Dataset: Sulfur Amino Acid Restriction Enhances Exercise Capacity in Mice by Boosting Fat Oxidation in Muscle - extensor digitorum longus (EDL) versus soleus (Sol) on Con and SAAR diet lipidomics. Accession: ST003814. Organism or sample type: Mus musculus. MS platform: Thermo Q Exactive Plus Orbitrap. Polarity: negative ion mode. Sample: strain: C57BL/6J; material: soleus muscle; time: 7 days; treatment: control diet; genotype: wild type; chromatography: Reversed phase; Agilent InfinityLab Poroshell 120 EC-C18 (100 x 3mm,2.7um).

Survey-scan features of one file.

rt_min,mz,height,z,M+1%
18.01,971.711,1.1e5,1,95
18.03,931.760,6.3e5,1,67
18.03,996.754,2.5e5,-,-
18.03,873.864,2.3e5,1,53
18.03,792.631,1.6e5,-,-
18.03,939.850,1.3e5,-,-
18.03,967.882,1.2e5,-,-
18.05,850.752,1.5e5,-,-
18.05,913.895,1.4e5,1,61
18.08,619.641,6.7e5,1,44
18.08,729.616,2.4e5,-,-
18.10,924.759,4.4e5,1,27
18.10,657.597,2.1e5,-,-
18.10,881.745,1.9e5,1,71
18.10,836.456,1.4e5,-,-
18.10,684.601,1.2e5,-,-
18.10,900.715,1.1e5,1,91
18.10,832.741,1.1e5,-,-
18.12,711.616,1.6e5,-,-
18.12,903.685,1.1e5,1,82
18.15,605.624,2.6e5,1,52
18.15,961.767,2.5e5,-,-
18.15,808.741,1.7e5,-,-
18.15,742.984,1.2e5,-,-
18.15,759.958,1.2e5,-,-
18.17,907.761,6.5e5,1,56
18.17,957.776,6.1e5,1,55
18.19,860.512,5.3e5,1,44
18.19,981.859,3.8e5,1,69
18.19,883.717,3.0e5,1,60
18.19,930.705,1.7e5,-,-
18.19,757.647,1.3e5,-,-
18.19,780.709,1.2e5,-,-
18.19,956.720,1.2e5,1,81
18.22,738.699,5.5e5,-,-
18.22,782.724,4.0e5,1,48
18.22,999.785,3.0e5,-,-
18.22,929.698,1.6e5,-,-
18.22,726.499,1.1e5,-,-
18.22,474.286,1.1e5,-,-
